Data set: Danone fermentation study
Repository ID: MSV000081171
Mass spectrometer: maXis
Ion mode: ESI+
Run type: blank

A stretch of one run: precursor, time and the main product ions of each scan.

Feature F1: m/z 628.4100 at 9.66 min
87.0429, 4
90.9787, 5
108.0843, 5
158.9648, 12
182.1202, 4
216.9208, 5
226.9216, 4
226.9537, 28
252.8749, 4
255.1599, 5
287.1562, 4
305.8700, 4
311.2935, 5
313.1987, 5
325.2122, 4
354.8977, 4
466.8093, 5
612.7481, 8
613.4163, 6
625.4126, 9
625.6419, 8
625.9059, 4
626.4017, 8
628.4120, 100

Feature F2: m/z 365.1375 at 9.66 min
90.9768, 15
101.0831, 1
105.0292, 1
158.9626, 9
159.9685, 2
204.9872, 1
226.8789, 1
226.9508, 16
227.0565, 1
227.9493, 2
244.1009, 1
303.1512, 1
346.9563, 1
349.3292, 1
363.0908, 1
363.2366, 3
365.1354, 100

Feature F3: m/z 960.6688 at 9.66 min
160.1196, 3
200.9572, 2
216.9206, 3
226.9491, 16
390.9880, 3
420.8846, 4
562.9371, 3
624.8499, 4
659.4946, 4
661.4468, 4
760.4295, 3
784.1928, 3
787.5802, 3
815.1737, 3
889.5571, 3
907.6117, 5
908.1362, 3
926.9617, 3
930.6132, 23
931.1360, 10
931.6254, 21
937.6147, 3
957.5008, 3
957.7310, 3
958.1898, 3
958.3315, 6
958.6672, 8
960.6666, 100

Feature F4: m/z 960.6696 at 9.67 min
136.1090, 3
158.9626, 3
184.8878, 4
226.9522, 14
556.8640, 3
847.2722, 4
878.1678, 3
894.6768, 5
907.6119, 4
908.1146, 3
921.8499, 3
924.1028, 3
930.6215, 34
931.1275, 23
931.6191, 13
932.1287, 5
932.6124, 3
946.6565, 3
956.3832, 3
957.3277, 4
957.6571, 9
957.7964, 4
957.9885, 7
958.1293, 3
958.4005, 3
958.6708, 5
958.7074, 5
960.6644, 100

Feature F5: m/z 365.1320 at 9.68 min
90.9776, 12
129.9879, 2
136.1090, 1
140.0708, 1
158.9636, 9
159.0718, 1
159.9693, 1
163.0010, 1
184.8896, 1
226.9530, 15
228.9403, 1
231.0981, 1
242.1708, 1
274.2221, 1
277.1163, 1
294.9442, 1
296.9745, 1
308.2138, 1
325.1001, 1
328.9638, 1
341.9059, 1
360.8512, 1
361.1214, 1
362.2131, 1
363.2340, 2
363.3625, 1
365.1362, 100

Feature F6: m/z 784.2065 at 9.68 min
87.0461, 9
90.9763, 7
117.0926, 9
184.8937, 10
215.1417, 11
226.9498, 19
252.8704, 7
272.9695, 9
325.2294, 7
362.9324, 7
365.1321, 13
475.2996, 8
712.4700, 7
753.4129, 7
762.2220, 10
762.5057, 9
763.0318, 9
775.2042, 8
781.5394, 20
781.6529, 7
781.8663, 22
782.2091, 18
782.4376, 8
782.5543, 15
784.2134, 100

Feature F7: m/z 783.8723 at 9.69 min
81.0305, 7
101.0711, 5
124.0815, 6
226.9482, 16
233.1766, 4
313.1941, 4
337.1082, 4
479.8379, 4
583.8679, 4
670.4586, 5
690.9645, 4
691.5659, 4
699.6772, 5
744.4985, 5
763.0108, 6
764.5063, 4
768.5433, 4
771.4093, 4
778.6799, 8
780.5297, 9
781.2081, 11
781.5265, 7
781.6344, 5
781.7516, 4
781.8834, 6
782.2220, 8
783.8715, 100

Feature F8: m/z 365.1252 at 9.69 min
90.9771, 64
124.0760, 5
129.9869, 6
158.9631, 91
159.0552, 5
159.9686, 15
162.9965, 4
164.0025, 5
182.8889, 5
184.1719, 6
184.8890, 6
226.9506, 100
227.9560, 13
228.9554, 5
229.1006, 5
243.0955, 11
244.0921, 5
244.1276, 9
252.8745, 8
261.0873, 7
300.8944, 4
363.1397, 4
363.2440, 24

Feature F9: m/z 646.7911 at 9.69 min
117.0908, 18
175.1352, 16
184.8869, 11
186.1240, 10
226.9516, 33
247.8273, 20
248.1640, 11
305.1973, 10
325.2913, 14
331.2406, 13
337.1034, 100
447.8746, 10
612.4085, 10
638.7106, 12
643.5663, 11

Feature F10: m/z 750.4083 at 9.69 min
158.9652, 37
226.9502, 32
243.9382, 12
270.9892, 10
310.0370, 8
319.8765, 8
323.2090, 11
430.9082, 11
438.1935, 11
447.9213, 10
504.2231, 9
521.3414, 10
615.5354, 9
616.0333, 8
617.4097, 8
637.2738, 9
653.3260, 8
693.3489, 31
695.3545, 8
709.3879, 100
710.3801, 61
711.3878, 35
712.3684, 16
738.1284, 10
742.4830, 9
747.4949, 27
747.6060, 15
748.5202, 10

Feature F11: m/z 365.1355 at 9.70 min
90.9762, 12
158.9638, 16
159.9702, 1
163.1265, 1
168.9750, 1
226.9510, 15
227.9525, 1
228.9565, 1
243.1009, 1
362.2357, 1
363.2429, 3
363.2948, 1
365.1348, 100

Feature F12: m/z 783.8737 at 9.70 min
87.0436, 8
158.9670, 5
186.1144, 5
216.9212, 4
226.9509, 11
273.1530, 3
294.9336, 4
314.1719, 4
422.2877, 3
430.9030, 5
496.3330, 5
559.3547, 3
599.7377, 3
647.1140, 3
764.8502, 5
767.8528, 5
772.4044, 3
780.5040, 6
781.4688, 3
781.5504, 8
781.8971, 10
782.2092, 5
782.2420, 4
782.3027, 6
783.8726, 100

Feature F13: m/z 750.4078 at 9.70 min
90.9780, 5
173.1330, 7
203.0618, 8
204.0687, 7
226.9549, 9
255.0594, 6
315.0582, 6
333.0573, 5
351.0780, 6
353.2227, 6
471.1498, 6
476.8498, 6
628.7735, 8
653.3119, 9
653.3419, 8
693.3478, 19
695.3552, 9
701.4727, 6
702.0129, 7
709.3824, 100
710.3862, 65
711.3789, 52
712.3839, 20
713.3801, 7
747.1894, 6
747.4897, 21
748.4783, 9
748.5998, 6

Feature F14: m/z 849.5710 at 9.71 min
144.1187, 6
226.9529, 11
258.9390, 6
264.1846, 8
305.8650, 6
321.8690, 7
325.2185, 11
366.2517, 9
420.8813, 7
478.9849, 7
531.4960, 6
556.8918, 7
747.4861, 8
805.5214, 12
806.0246, 6
808.0040, 12
815.0112, 6
826.5807, 8
827.0905, 12
845.0627, 12
845.5793, 6
845.6754, 11
845.9454, 8
847.0925, 8
847.5062, 7
847.5708, 9
847.6624, 10
849.5814, 100

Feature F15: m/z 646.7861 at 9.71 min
90.9737, 28
117.0886, 43
157.0988, 22
226.9465, 46
267.1752, 40
302.2144, 22
302.7064, 25
311.7215, 25
337.0735, 31
337.1041, 100
440.0140, 22
584.3959, 22
611.3987, 43
627.0016, 30
629.4310, 23
643.5762, 24

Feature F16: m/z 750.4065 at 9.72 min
158.9623, 5
163.0017, 5
226.9521, 11
243.9442, 4
299.0170, 4
331.1475, 4
631.4224, 4
693.3500, 15
694.3545, 4
695.3528, 10
696.3490, 8
709.3810, 100
710.3812, 61
711.3788, 50
712.3849, 19
713.3823, 4
747.4931, 18
747.5809, 5
748.4880, 8

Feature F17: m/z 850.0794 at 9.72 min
90.9770, 8
99.0802, 4
135.1089, 5
158.9636, 4
176.1368, 4
226.9488, 18
243.9482, 4
294.9425, 5
305.1864, 3
313.1605, 4
332.8533, 3
362.9243, 4
547.8378, 3
595.8900, 4
805.5343, 6
807.9906, 5
814.5198, 8
827.6106, 4
827.8330, 3
837.2025, 4
845.5936, 3
847.0959, 8
847.3108, 3
847.6017, 12
847.7515, 4
848.1117, 7
848.2343, 8
850.0771, 100

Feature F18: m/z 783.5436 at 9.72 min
87.0431, 6
90.9756, 5
117.0964, 3
124.0880, 4
149.9601, 5
158.9612, 13
218.9256, 6
226.9567, 6
306.2205, 4
447.9072, 4
461.2708, 3
490.8999, 3
498.9154, 4
710.9888, 6
744.4752, 3
763.0658, 3
779.5165, 12
780.5208, 7
781.5326, 12
781.8856, 5
783.5372, 100

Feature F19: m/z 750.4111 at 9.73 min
135.0038, 5
158.9624, 6
311.2948, 5
693.3466, 14
695.3486, 9
709.3785, 100
710.3829, 43
711.3820, 45
712.3813, 21
747.4843, 5

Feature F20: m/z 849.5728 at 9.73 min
164.0015, 4
226.9425, 6
236.1569, 3
265.9625, 4
362.9276, 5
400.2595, 5
447.9015, 4
521.9392, 4
532.5206, 4
538.0742, 4
563.4073, 4
566.0588, 4
574.9443, 5
582.3366, 4
582.8758, 4
706.4772, 5
759.3965, 4
805.5592, 6
808.0303, 6
815.0359, 10
826.5670, 15
827.0055, 5
827.0826, 6
845.5590, 7
845.5934, 8
847.2484, 6
847.9052, 4
849.5767, 100

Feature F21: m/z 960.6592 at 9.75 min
87.0424, 3
158.9616, 2
226.9495, 12
242.9269, 2
371.2414, 2
420.8854, 2
443.1630, 2
494.8196, 2
566.8793, 2
885.1088, 2
930.6116, 5
931.1274, 4
931.6366, 4
931.7720, 2
932.6146, 2
936.6425, 5
937.1439, 4
937.6316, 4
956.6865, 2
956.9653, 2
957.0279, 2
957.1576, 2
957.6566, 6
958.1826, 7
958.3373, 6
958.6946, 8
958.9961, 2
960.6588, 100

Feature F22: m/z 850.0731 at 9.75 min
157.1214, 5
158.9651, 12
226.9493, 19
252.8741, 5
264.1774, 4
275.9684, 4
311.9274, 4
362.9252, 7
392.9184, 4
718.4711, 4
763.2679, 4
782.8603, 5
805.5212, 4
808.0017, 4
814.5637, 5
815.0246, 9
826.5791, 16
826.8546, 4
827.0712, 6
835.7833, 4
846.9770, 5
847.1121, 8
847.2550, 6
847.5964, 18
847.6889, 5
848.1075, 11
848.5314, 5
850.0807, 100

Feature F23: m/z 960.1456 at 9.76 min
158.9554, 3
226.9523, 6
256.1169, 2
268.9625, 2
337.1028, 2
505.8596, 3
873.0718, 3
907.5903, 2
907.6455, 2
908.1118, 2
916.6655, 2
931.1242, 5
936.6347, 5
937.1417, 7
937.6007, 5
937.6367, 4
938.1152, 2
956.2034, 2
956.7234, 2
957.1658, 4
957.3113, 3
957.4613, 3
957.6711, 9
957.8874, 2
958.1655, 3
958.3087, 3
958.6100, 2
960.1443, 100

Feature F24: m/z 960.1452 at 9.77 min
87.0425, 2
175.1313, 1
203.1249, 1
216.9264, 1
226.9510, 6
337.1013, 1
362.9229, 1
420.8573, 1
420.8884, 1
789.8597, 1
879.8687, 1
907.6193, 2
930.6227, 3
931.1238, 1
936.6357, 4
937.1404, 8
937.6442, 5
938.1366, 2
956.7488, 1
957.0789, 1
957.1654, 10
957.3297, 3
957.6670, 11
957.9300, 2
958.1653, 7
958.3324, 2
958.5601, 1
960.1461, 100

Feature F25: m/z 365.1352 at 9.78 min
90.9770, 17
105.0359, 2
158.9648, 16
159.9933, 1
161.1819, 1
177.0879, 1
189.8654, 1
226.9524, 11
231.1064, 1
243.0968, 2
253.8793, 1
301.8685, 1
305.2078, 1
357.2843, 1
363.1509, 1
365.1356, 100

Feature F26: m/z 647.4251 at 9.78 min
87.0459, 4
217.0789, 3
226.9511, 10
267.1747, 2
306.2016, 5
337.1049, 14
338.1083, 3
352.8921, 3
552.6188, 3
565.8329, 3
612.3886, 3
643.6896, 2
645.7657, 5
647.4305, 100

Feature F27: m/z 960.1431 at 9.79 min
87.0444, 2
158.9631, 2
226.9499, 3
337.1043, 1
420.8791, 1
606.4183, 1
705.3957, 1
874.0875, 1
901.8129, 1
907.6212, 2
908.1186, 1
930.6224, 1
931.1311, 1
931.6226, 2
936.6288, 5
937.1394, 7
937.6408, 6
938.1373, 1
938.3412, 1
956.7704, 1
957.1664, 5
957.3248, 1
957.4119, 1
957.5834, 1
957.6621, 8
957.8009, 1
958.1718, 5
960.1439, 100

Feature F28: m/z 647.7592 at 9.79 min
87.0445, 12
158.9648, 5
186.1216, 4
216.9182, 3
226.9488, 3
287.1822, 3
337.1075, 16
338.1051, 3
602.9413, 3
628.8953, 3
643.2518, 5
645.4883, 3
646.1109, 5
647.7612, 100

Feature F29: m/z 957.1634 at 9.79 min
87.0441, 42
145.0871, 18
158.9628, 18
184.8869, 22
216.9199, 22
226.9499, 32
229.1398, 17
313.1975, 13
326.9044, 14
505.3316, 15
545.3735, 15
603.4142, 18
819.9781, 13
881.5825, 18
907.6078, 15
908.1140, 25
913.6229, 12
922.0733, 12
924.1266, 15
936.6338, 99
937.1397, 100
937.6423, 71
938.1661, 23
953.1167, 14
953.6588, 21
953.7371, 17
954.7214, 13

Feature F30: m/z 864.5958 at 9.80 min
158.9670, 8
184.8898, 7
216.9215, 13
226.9489, 22
302.2137, 8
337.0992, 8
352.8991, 11
362.9292, 7
420.8784, 14
422.8776, 8
470.8525, 7
556.8570, 10
582.4155, 8
771.7544, 7
841.5746, 42
841.9269, 42
842.2593, 50
842.5880, 19
842.9234, 16
843.2404, 9
860.2375, 33
860.5913, 31
860.8672, 10
860.9150, 47
861.2649, 28
861.5859, 25
862.1302, 8
864.5965, 100

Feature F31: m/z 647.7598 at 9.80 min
87.0435, 3
158.9628, 3
186.1217, 3
203.1267, 3
226.9506, 8
337.1036, 21
511.1175, 2
627.0288, 2
632.0854, 4
639.7617, 3
646.1172, 4
647.7590, 100

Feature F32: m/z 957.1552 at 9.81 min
81.0307, 15
87.0425, 14
184.8890, 10
218.9289, 9
226.9509, 58
239.1608, 11
271.1562, 10
337.0989, 12
372.2062, 11
414.2672, 10
415.2316, 11
419.0485, 11
437.1884, 9
538.3308, 10
699.4987, 11
706.4639, 11
872.5749, 12
878.5931, 10
898.9570, 10
907.6257, 17
908.1152, 15
908.6191, 10
936.6441, 65
937.1428, 100
937.6242, 53
938.1276, 21
952.5916, 11
954.6925, 11

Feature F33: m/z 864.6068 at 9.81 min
158.9685, 17
216.9273, 8
226.9511, 41
229.1390, 7
362.9240, 13
389.2552, 7
430.9196, 7
459.2102, 8
533.2397, 6
644.4185, 6
728.5270, 6
759.5082, 7
837.3429, 8
841.5876, 30
841.9169, 32
842.2623, 21
842.5823, 25
842.9156, 7
844.0891, 8
845.5736, 9
860.2458, 11
860.5840, 45
860.9143, 51
861.2604, 37
861.5828, 19
862.1094, 9
862.6327, 10
864.5999, 100

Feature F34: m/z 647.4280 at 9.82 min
81.0296, 3
87.0427, 2
157.1230, 2
203.1234, 2
216.9247, 2
226.9538, 6
229.1400, 2
258.1661, 2
273.1853, 3
337.1049, 17
364.2821, 2
374.2512, 2
378.8998, 2
446.9229, 2
484.5259, 3
590.9598, 2
611.3962, 3
619.2084, 2
619.4891, 2
632.0784, 2
633.0892, 2
645.7729, 6
647.4246, 100

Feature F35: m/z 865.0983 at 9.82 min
121.9898, 5
158.9655, 9
184.8926, 5
226.9499, 39
324.9444, 5
352.8832, 7
362.9233, 15
455.1783, 6
461.2369, 6
533.2452, 10
592.2770, 8
593.2739, 15
841.5770, 37
841.8409, 8
841.9202, 52
842.2468, 27
842.5141, 5
842.5911, 17
860.5919, 10
860.7425, 5
860.8595, 5
860.9238, 34
861.2580, 36
861.5974, 19
862.2626, 8
862.5434, 5
863.5752, 11
865.1019, 100

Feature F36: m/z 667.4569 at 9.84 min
101.0680, 4
117.0922, 6
135.0038, 5
158.9626, 11
226.9170, 8
226.9523, 53
227.9556, 6
264.2607, 5
282.2690, 4
294.9438, 6
311.2964, 9
312.3059, 7
362.9299, 37
430.9173, 13
640.9047, 4
641.9351, 4
642.0386, 5
647.4233, 9
647.7195, 4
647.7656, 15
648.0991, 11
648.4368, 4
662.3972, 5
664.4360, 6
665.4810, 7
665.5668, 67
665.9517, 16
667.4547, 100

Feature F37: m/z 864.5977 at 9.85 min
158.9635, 13
184.8915, 11
226.9523, 26
362.9212, 13
430.9175, 8
519.2379, 7
533.2542, 21
593.2755, 7
838.4045, 6
841.4382, 6
841.5790, 21
841.9146, 44
842.2511, 22
842.5862, 14
842.9196, 8
843.5718, 6
846.2572, 7
860.2303, 8
860.5950, 31
860.7841, 6
860.9299, 34
861.2598, 25
861.5098, 7
861.5901, 16
861.6565, 14
861.9259, 8
862.6236, 12
864.5956, 100

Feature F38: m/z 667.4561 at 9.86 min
90.9768, 9
117.0895, 4
158.9635, 14
180.1083, 3
200.1188, 3
205.1350, 4
226.9521, 48
228.9723, 3
247.8297, 4
294.9337, 7
362.9272, 29
409.2677, 3
430.8623, 4
430.9125, 16
489.8867, 4
498.9001, 6
647.4154, 5
647.7501, 4
648.1015, 4
648.7723, 3
663.9637, 3
664.4699, 5
665.3688, 3
665.4429, 5
665.4944, 5
665.5713, 77
667.4564, 100

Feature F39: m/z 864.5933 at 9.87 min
90.9812, 7
158.9665, 20
216.9216, 11
226.9516, 47
252.8724, 8
362.9315, 9
430.9149, 8
497.6635, 7
533.2573, 16
583.4464, 9
592.2808, 9
593.2836, 26
643.9228, 7
785.5137, 8
841.5916, 32
841.9179, 31
842.2509, 34
842.5882, 21
850.5679, 7
860.2612, 17
860.5836, 62
860.9159, 53
861.1398, 8
861.2677, 39
861.3714, 7
861.6053, 32
861.9388, 26
864.5967, 100

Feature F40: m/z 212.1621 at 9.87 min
84.0804, 4
107.0830, 4
123.1125, 5
125.0994, 5
130.0598, 13
130.0854, 100
131.0892, 7
139.1324, 5
170.1896, 4
179.1035, 5
212.1643, 96

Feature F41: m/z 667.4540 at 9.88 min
90.9762, 3
101.0724, 3
117.0914, 5
158.9648, 11
175.1291, 3
226.9509, 38
233.1883, 2
283.2649, 2
294.9344, 3
302.2071, 2
351.9961, 2
362.9281, 20
363.9284, 3
430.9149, 8
488.3526, 4
498.8977, 4
647.4183, 5
647.7739, 3
648.0836, 4
665.4091, 2
665.4660, 4
665.5690, 31
665.9448, 8
667.4579, 100

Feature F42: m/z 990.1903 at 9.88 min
90.9739, 5
194.1212, 5
200.9431, 7
226.9488, 33
241.0018, 6
268.9615, 5
303.0802, 8
337.1058, 9
338.1146, 6
362.9223, 9
447.8952, 6
506.3574, 7
515.8923, 6
854.7601, 6
903.1188, 6
936.6417, 7
959.6398, 41
959.7094, 6
960.1472, 24
960.6403, 34
961.1534, 7
965.6462, 10
987.2054, 10
987.7566, 5
988.4006, 7
988.5569, 6
988.6714, 37
990.1891, 100

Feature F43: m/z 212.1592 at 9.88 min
130.0864, 100
131.0844, 6

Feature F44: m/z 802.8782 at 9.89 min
87.0457, 21
90.9773, 28
129.9922, 11
158.9622, 59
226.9525, 100
227.9560, 11
242.9392, 13
362.9198, 31
430.9145, 34
498.9034, 56
566.8893, 42
693.6645, 12
712.1246, 17
745.6703, 12
761.8538, 13
782.8633, 20
783.1813, 12
783.4615, 15
783.5266, 27
783.5663, 26
783.8636, 18
784.2080, 35
785.1135, 14
785.2204, 14
799.5721, 18
800.5383, 34
801.0506, 14
802.8746, 98

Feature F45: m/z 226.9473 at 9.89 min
90.9763, 100
158.9649, 27

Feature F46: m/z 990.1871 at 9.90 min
158.9644, 7
184.8865, 3
200.9592, 4
226.9516, 23
244.9238, 4
264.9385, 4
294.9395, 6
296.9977, 6
319.8871, 4
337.1057, 6
352.8185, 3
379.0064, 3
447.9094, 5
524.4625, 4
541.3272, 3
634.8862, 5
638.6155, 4
791.5156, 4
919.9977, 4
959.6430, 17
960.1791, 4
960.6591, 10
967.1751, 3
986.7059, 3
987.4301, 4
987.6879, 7
988.6691, 45
990.1927, 100

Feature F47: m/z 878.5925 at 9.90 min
158.9662, 7
200.9783, 8
226.9514, 39
281.1378, 7
315.1895, 8
369.8890, 8
430.9070, 8
431.9136, 8
452.8883, 9
754.6179, 9
811.6776, 8
841.8806, 10
843.5364, 9
849.5975, 7
855.5994, 19
856.0912, 11
860.2570, 11
860.5715, 9
861.2637, 10
861.5728, 7
874.1102, 15
874.5924, 11
875.7951, 11
876.0187, 11
876.1129, 11
876.1551, 8
876.6373, 14
878.5947, 100

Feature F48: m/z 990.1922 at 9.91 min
132.9978, 4
158.9479, 5
200.9495, 5
216.9256, 12
226.9507, 13
243.9442, 7
300.1138, 4
310.8329, 6
338.1094, 5
362.9314, 9
378.9055, 4
388.8467, 5
430.8887, 5
447.9056, 8
548.9412, 6
949.4728, 5
959.6489, 11
959.9910, 4
960.1434, 14
960.6539, 8
961.1504, 7
965.6570, 11
966.1639, 6
986.7271, 7
987.2060, 7
987.6945, 7
988.6772, 53
990.1915, 100

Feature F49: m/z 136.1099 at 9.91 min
118.0682, 1
119.0695, 1
120.0795, 1
121.0882, 10
124.9592, 1
125.0267, 1
136.1118, 100

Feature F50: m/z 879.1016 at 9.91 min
121.1058, 6
213.1104, 7
213.1700, 5
216.9257, 5
226.9504, 34
242.2973, 8
313.2195, 7
362.9227, 7
399.2539, 5
404.9196, 5
566.9045, 8
670.9591, 8
742.0290, 7
818.7365, 5
843.5687, 8
845.6144, 7
855.6033, 17
856.1063, 8
856.5922, 7
860.9050, 8
874.6030, 7
875.1037, 6
875.6830, 16
876.0682, 6
876.1293, 8
876.6272, 21
876.6844, 7
879.1046, 100

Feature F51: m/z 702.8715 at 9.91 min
90.9752, 7
158.9637, 52
189.0459, 5
226.1147, 5
226.9528, 100
282.2789, 5
295.1017, 6
337.1142, 7
362.9263, 25
363.0991, 5
365.1397, 13
430.8754, 9
430.9157, 68
431.9151, 11
434.9346, 5
452.9663, 5
498.9007, 10
566.8929, 9
622.4225, 5
648.1464, 5
698.4889, 5
698.9611, 18
699.4583, 41
699.9650, 13
700.1486, 6
700.4523, 14
700.9930, 6
701.1405, 6
